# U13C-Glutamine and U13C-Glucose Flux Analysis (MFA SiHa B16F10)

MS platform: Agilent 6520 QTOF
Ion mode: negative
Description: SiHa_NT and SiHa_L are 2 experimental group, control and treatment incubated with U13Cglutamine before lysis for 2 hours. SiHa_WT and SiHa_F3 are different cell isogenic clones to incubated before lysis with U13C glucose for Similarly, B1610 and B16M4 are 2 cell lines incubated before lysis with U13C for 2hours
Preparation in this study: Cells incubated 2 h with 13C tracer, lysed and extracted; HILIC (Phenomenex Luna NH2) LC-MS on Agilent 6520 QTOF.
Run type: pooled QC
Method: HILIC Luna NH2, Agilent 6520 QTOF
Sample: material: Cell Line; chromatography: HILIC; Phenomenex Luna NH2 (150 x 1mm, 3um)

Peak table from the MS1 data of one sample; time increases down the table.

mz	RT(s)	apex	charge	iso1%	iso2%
298.242	249	1.3e3	-	-	-
110.046	250	2.7e3	-	-	-
90.025	250	2.2e3	-	-	-
162.049	250	1.3e3	-	-	-
511.300	251	3.2e3	-	-	-
561.182	251	3.1e3	-	-	-
356.174	251	3.0e3	-	-	-
552.192	251	2.6e3	-	-	-
555.270	251	2.0e3	-	-	-
354.053	251	1.8e3	-	-	-
305.039	251	1.7e3	-	-	-
767.549	251	1.2e3	-	-	-
367.357	252	2.8e3	-	-	-
566.200	252	2.0e3	-	-	-
240.078	252	1.7e3	-	-	-
847.598	252	1.5e3	-	-	-
469.119	252	1.5e3	-	-	-
510.292	253	3.4e3	-	-	-
226.075	253	1.6e3	-	-	-
895.580	253	1.4e3	-	-	-
707.520	253	1.2e3	1	70	-
351.079	253	1.2e3	-	-	-
243.065	254	2.9e3	-	-	-
547.176	254	2.5e3	-	-	-
907.535	254	2.4e3	1	58	-
560.193	254	1.9e3	-	-	-
339.078	254	1.5e3	-	-	-
512.300	254	1.5e3	-	-	-
867.554	254	1.4e3	-	-	-
482.171	254	1.2e3	-	-	-
225.074	254	1.2e3	-	-	-
413.283	254	1.2e3	-	-	-
855.506	255	2.5e3	1	60	-
227.093	255	1.6e3	-	-	-
404.140	255	1.1e3	-	-	-
157.036	256	3.9e3	-	-	-
154.062	256	3.1e3	-	-	-
371.060	256	2.7e3	-	-	-
107.036	256	2.3e3	-	-	-
229.206	256	1.6e3	-	-	-
235.181	256	1.3e3	-	-	-
564.227	257	1.7e3	-	-	-
194.052	257	1.6e3	-	-	-
117.036	257	1.5e3	-	-	-
229.141	257	1.4e3	-	-	-
131.195	257	1.2e3	-	-	-
265.035	257	1.2e3	-	-	-
866.568	257	1.2e3	-	-	-
558.210	258	3.3e3	-	-	-
873.571	258	1.4e3	-	-	-
125.025	258	1.3e3	-	-	-
805.519	258	1.3e3	-	-	-
286.112	258	1.2e3	-	-	-
483.270	259	2.7e3	-	-	-
294.141	259	2.1e3	-	-	-
365.136	259	1.2e3	-	-	-
439.291	259	1.2e3	-	-	-
896.579	259	1.2e3	-	-	-
136.052	260	3.6e3	-	-	-
843.550	260	1.9e3	-	-	-
277.017	260	1.4e3	-	-	-
407.150	260	1.3e3	-	-	-
766.531	260	1.3e3	-	-	-
282.037	261	1.5e3	-	-	-
897.574	261	1.3e3	-	-	-
869.554	262	3.8e3	-	-	-
290.043	262	3.5e3	-	-	-
131.038	262	3.4e3	-	-	-
831.505	262	1.9e3	-	-	-
225.185	262	1.9e3	-	-	-
805.489	262	1.6e3	-	-	-
871.546	263	3.4e3	-	-	-
845.546	263	1.2e3	-	-	-
209.078	263	1.2e3	-	-	-
277.138	264	2.0e3	-	-	-
481.255	264	1.8e3	-	-	-
895.576	264	1.7e3	-	-	-
151.041	265	2.4e3	-	-	-
870.562	265	2.2e3	-	-	-
136.016	265	1.7e3	-	-	-
295.152	265	1.6e3	-	-	-
229.144	265	1.6e3	-	-	-
872.555	266	2.0e3	-	-	-
265.151	266	1.5e3	-	-	-
286.108	266	1.3e3	-	-	-
912.568	267	3.9e3	-	-	-
808.505	267	3.1e3	1	45	-
304.161	267	2.5e3	-	-	-
407.156	267	1.8e3	-	-	-
334.145	267	1.5e3	-	-	-
277.021	267	1.4e3	-	-	-
200.174	267	1.4e3	-	-	-
299.132	268	2.4e3	-	-	-
424.202	268	1.3e3	-	-	-
213.083	268	1.2e3	-	-	-
810.514	269	2.0e3	-	-	-
479.173	269	1.3e3	-	-	-
299.197	270	1.9e3	-	-	-
301.211	270	1.7e3	-	-	-
442.183	270	1.2e3	-	-	-
270.151	270	1.2e3	-	-	-
272.109	271	1.9e3	-	-	-
388.186	271	1.2e3	-	-	-
873.559	272	2.6e3	-	-	-
329.150	273	1.8e3	-	-	-
286.111	273	1.5e3	-	-	-
151.042	273	1.2e3	-	-	-
623.412	273	1.2e3	-	-	-
275.108	273	1.2e3	-	-	-
568.494	273	1.2e3	-	-	-
291.103	274	1.3e3	-	-	-
874.567	275	1.5e3	1	55	-
357.163	275	1.4e3	-	-	-
479.171	276	1.4e3	-	-	-
368.111	277	1.9e3	-	-	-
270.153	278	1.4e3	-	-	-
897.593	278	1.3e3	-	-	-
283.134	279	2.5e3	-	-	-
304.158	279	2.1e3	-	-	-
357.157	279	1.4e3	-	-	-
273.103	279	1.2e3	-	-	-
376.177	279	1.1e3	-	-	-
470.228	280	2.8e3	-	-	-
850.567	280	1.2e3	-	-	-
284.185	280	1.2e3	-	-	-
212.080	281	2.5e3	-	-	-
244.137	282	2.2e3	-	-	-
267.161	282	1.5e3	-	-	-
479.175	282	1.4e3	1	42	-
271.225	284	2.4e3	-	-	-
374.166	284	2.3e3	-	-	-
705.991	285	1.8e3	-	-	-
285.046	287	1.4e3	-	-	-
286.104	287	1.3e3	-	-	-
375.153	287	1.2e3	-	-	-
390.182	287	1.1e3	-	-	-
343.163	288	1.8e3	-	-	-
848.608	289	2.7e3	-	-	-
283.184	289	1.8e3	-	-	-
146.081	289	1.4e3	-	-	-
873.611	291	3.7e3	-	-	-
840.560	291	2.7e3	1	57	-
793.554	291	1.9e3	-	-	-
421.181	291	1.7e3	-	-	-
914.582	291	1.6e3	-	-	-
244.135	291	1.4e3	-	-	-
868.567	291	1.3e3	-	-	-
271.227	292	2.6e3	-	-	-
198.075	292	2.5e3	-	-	-
594.510	292	1.6e3	1	56	-
466.176	293	1.8e3	-	-	-
343.157	293	1.8e3	-	-	-
875.586	293	1.5e3	-	-	-
286.106	293	1.5e3	-	-	-
897.614	293	1.2e3	1	70	-
239.021	294	1.9e3	-	-	-
599.232	295	3.5e3	1	54	26
150.056	295	1.9e3	-	-	-
389.308	295	1.9e3	-	-	-
850.579	295	1.4e3	1	54	-
291.101	295	1.2e3	-	-	-
273.103	295	1.2e3	-	-	-
298.144	296	2.7e3	-	-	-
187.132	296	2.3e3	-	-	-
212.074	296	2.2e3	-	-	-
285.045	296	1.9e3	-	-	-
451.164	296	1.4e3	-	-	-
792.548	297	3.1e3	-	-	-
794.555	297	1.2e3	-	-	-
872.581	297	1.2e3	-	-	-
172.142	298	1.4e3	-	-	-
876.607	298	1.4e3	-	-	-
843.567	298	1.3e3	-	-	-
738.508	299	2.6e3	1	52	-
895.604	299	2.0e3	-	-	-
318.118	300	2.6e3	-	-	-
874.612	300	2.3e3	-	-	-
235.179	300	1.7e3	-	-	-
173.118	301	2.5e3	-	-	-
821.564	301	1.6e3	1	57	42
253.214	301	1.5e3	-	-	-
299.088	301	1.4e3	-	-	-
844.571	301	1.3e3	-	-	-
442.173	301	1.2e3	-	-	-
93.035	302	2.2e3	-	-	-
688.490	303	3.1e3	-	-	-
319.121	303	2.4e3	-	-	-
895.611	303	2.0e3	1	62	-
821.554	303	1.6e3	1	58	-
391.162	304	1.4e3	-	-	-
458.194	304	1.3e3	-	-	-
352.145	305	1.8e3	-	-	-
315.253	305	1.3e3	-	-	-
852.568	305	1.2e3	-	-	-
369.211	306	3.5e3	1	29	-
209.091	306	2.7e3	-	-	-
227.130	306	2.0e3	-	-	-
246.074	306	1.3e3	-	-	-
304.145	306	1.2e3	-	-	-
349.152	307	1.9e3	-	-	-
424.193	307	1.2e3	-	-	-
891.579	308	2.9e3	-	-	-
716.518	308	1.4e3	1	65	-
849.560	309	2.4e3	-	-	-
921.633	309	1.6e3	-	-	-
103.055	309	1.3e3	-	-	-
913.579	310	2.8e3	-	-	-
286.101	310	1.7e3	-	-	-
150.045	311	2.0e3	-	-	-
389.307	311	1.4e3	-	-	-
689.494	311	1.4e3	-	-	-
113.025	312	1.3e3	-	-	-
715.510	313	3.6e3	-	-	-
372.121	313	2.3e3	-	-	-
368.117	313	1.9e3	-	-	-
246.076	315	1.8e3	-	-	-
893.584	315	1.6e3	-	-	-
291.104	315	1.5e3	-	-	-
290.046	315	1.4e3	-	-	-
876.594	315	1.4e3	-	-	-
174.958	315	1.2e3	-	-	-
339.041	315	1.1e3	-	-	-
867.580	316	3.9e3	-	-	-
225.070	316	2.5e3	-	-	-
212.077	316	1.5e3	-	-	-
349.078	316	1.2e3	-	-	-
442.164	317	1.3e3	-	-	-
325.176	317	1.1e3	-	-	-
518.228	318	3.0e3	-	-	-
298.140	318	1.3e3	-	-	-
960.648	318	1.1e3	-	-	-
299.076	319	2.4e3	-	-	-
892.585	319	2.3e3	-	-	-
209.088	319	2.1e3	-	-	-
374.168	319	1.4e3	-	-	-
287.109	319	1.4e3	-	-	-
118.042	319	1.4e3	-	-	-
194.050	319	1.3e3	-	-	-
173.080	319	1.3e3	-	-	-
245.092	319	1.1e3	-	-	-
356.136	320	3.6e3	-	-	-
377.150	320	2.3e3	-	-	-
299.079	320	2.2e3	-	-	-
283.113	321	2.9e3	-	-	-
422.179	321	2.4e3	1	34	-
875.581	321	2.0e3	-	-	-
260.060	321	1.3e3	-	-	-
255.127	321	1.2e3	-	-	-
902.589	321	1.2e3	-	-	-
391.158	322	1.9e3	-	-	-
322.009	322	1.9e3	-	-	-
445.137	322	1.2e3	-	-	-
377.146	323	1.9e3	-	-	-
483.186	323	1.5e3	-	-	-
241.040	323	1.4e3	-	-	-
341.121	323	1.4e3	-	-	-
894.590	323	1.3e3	-	-	-
377.049	324	2.0e3	-	-	-
901.584	324	1.6e3	-	-	-
399.115	325	2.9e3	-	-	-
301.100	325	1.8e3	-	-	-
557.240	325	1.8e3	-	-	-
463.197	325	1.3e3	-	-	-
842.587	326	2.6e3	-	-	-
335.112	326	2.4e3	-	-	-
424.186	326	1.7e3	-	-	-
416.155	326	1.3e3	-	-	-
443.135	326	1.2e3	-	-	-
242.014	327	1.4e3	-	-	-
385.159	327	1.2e3	-	-	-
261.055	327	1.2e3	-	-	-
868.583	328	2.7e3	-	-	-
441.134	328	1.9e3	-	-	-
330.112	328	1.5e3	-	-	-
168.059	328	1.2e3	-	-	-
493.196	329	2.0e3	-	-	-
265.148	329	2.0e3	-	-	-
125.023	329	1.9e3	-	-	-
337.185	329	1.7e3	-	-	-
185.116	329	1.5e3	-	-	-
223.047	329	1.3e3	-	-	-
216.036	329	1.2e3	-	-	-
513.160	329	1.1e3	-	-	-
336.896	330	1.2e3	-	-	-
487.176	331	3.4e3	-	-	-
429.165	331	2.4e3	-	-	-
672.491	331	1.6e3	-	-	-
366.113	332	3.9e3	-	-	-
415.156	332	3.4e3	1	35	-
289.086	332	3.1e3	-	-	-
318.112	332	2.7e3	-	-	-
247.042	332	2.3e3	-	-	-
407.160	332	2.2e3	-	-	-
240.080	334	2.8e3	-	-	-
142.066	334	1.8e3	-	-	-
391.153	334	1.5e3	-	-	-
502.206	334	1.5e3	-	-	-
243.083	334	1.2e3	-	-	-
389.154	335	3.3e3	-	-	-
519.186	335	2.4e3	-	-	-
261.057	335	1.4e3	-	-	-
202.055	335	1.2e3	-	-	-
481.077	335	1.2e3	-	-	-
301.104	336	1.3e3	-	-	-
488.184	336	1.3e3	-	-	-
740.522	337	3.1e3	1	48	-
351.033	337	1.6e3	-	-	-
600.231	337	1.2e3	-	-	-
289.088	338	3.1e3	-	-	-
335.116	338	2.3e3	1	27	-
441.133	338	1.9e3	-	-	-
330.108	338	1.5e3	-	-	-
752.538	338	1.5e3	-	-	-
346.131	338	1.3e3	-	-	-
599.309	338	1.3e3	-	-	-
292.076	338	1.2e3	-	-	-
329.188	339	3.2e3	1	28	-
225.068	339	2.8e3	-	-	-
469.363	339	1.8e3	-	-	-
377.055	339	1.8e3	-	-	-
725.522	339	1.7e3	1	46	-
223.042	339	1.2e3	-	-	-
615.232	340	3.2e3	1	48	-
247.043	340	2.7e3	-	-	-
256.094	340	1.4e3	-	-	-
875.599	340	1.3e3	-	-	-
641.213	340	1.3e3	-	-	-
915.592	340	1.2e3	-	-	-
253.020	340	1.2e3	-	-	-
361.120	341	1.4e3	-	-	-
241.080	341	1.2e3	-	-	-
156.945	341	1.2e3	-	-	-
329.112	342	2.7e3	-	-	-
366.116	342	2.5e3	-	-	-
374.130	342	1.8e3	-	-	-
233.091	342	1.4e3	-	-	-
287.104	342	1.3e3	-	-	-
150.041	343	3.6e3	-	-	-
762.563	343	1.5e3	-	-	-
350.090	343	1.4e3	-	-	-
750.538	344	2.8e3	-	-	-
319.120	344	2.6e3	-	-	-
843.590	344	1.5e3	-	-	-
372.110	344	1.5e3	-	-	-
751.539	346	2.3e3	-	-	-
201.038	346	1.9e3	-	-	-
294.116	346	1.6e3	-	-	-
243.079	346	1.2e3	-	-	-
432.151	346	1.2e3	-	-	-
672.496	347	1.8e3	-	-	-
159.102	347	1.4e3	-	-	-
272.100	347	1.4e3	-	-	-
197.022	347	1.1e3	-	-	-
804.576	348	3.3e3	-	-	-
436.160	348	1.6e3	-	-	-
351.037	348	1.3e3	-	-	-
777.572	349	1.5e3	-	-	-
239.023	350	3.8e3	-	-	-
272.103	350	1.6e3	-	-	-
120.038	350	1.2e3	-	-	-
141.017	351	1.8e3	-	-	-
256.097	351	1.5e3	-	-	-
826.592	351	1.3e3	1	64	-
185.115	351	1.2e3	-	-	-
287.103	352	1.2e3	-	-	-
390.169	353	1.4e3	-	-	-
436.158	353	1.3e3	-	-	-
286.101	353	1.3e3	-	-	-
776.571	354	2.4e3	-	-	-
416.148	354	1.4e3	-	-	-
268.103	355	1.8e3	-	-	-
805.580	355	1.8e3	-	-	-
789.582	356	1.8e3	-	-	-
115.046	356	1.8e3	-	-	-
502.201	356	1.7e3	-	-	-
806.567	356	1.4e3	-	-	-
331.268	356	1.3e3	-	-	-
148.154	356	1.1e3	-	-	-
371.115	357	3.1e3	-	-	-
334.130	358	2.4e3	-	-	-
852.605	358	1.5e3	1	60	-
436.165	358	1.2e3	-	-	-
319.124	359	2.7e3	-	-	-
389.136	359	1.8e3	-	-	-
329.107	359	1.7e3	-	-	-
268.104	360	2.1e3	-	-	-
253.022	361	1.3e3	-	-	-
389.309	361	1.2e3	-	-	-
265.145	362	1.6e3	-	-	-
774.545	364	3.4e3	-	-	-
225.074	364	1.4e3	-	-	-
248.973	367	3.1e3	-	-	-
245.093	367	2.0e3	-	-	-
831.595	367	1.2e3	-	-	-
335.133	367	1.1e3	-	-	-
982.998	368	1.5e3	-	-	-
201.039	368	1.2e3	-	-	-
698.512	369	2.2e3	-	-	-
868.604	369	1.4e3	-	-	-
181.068	370	1.3e3	-	-	-
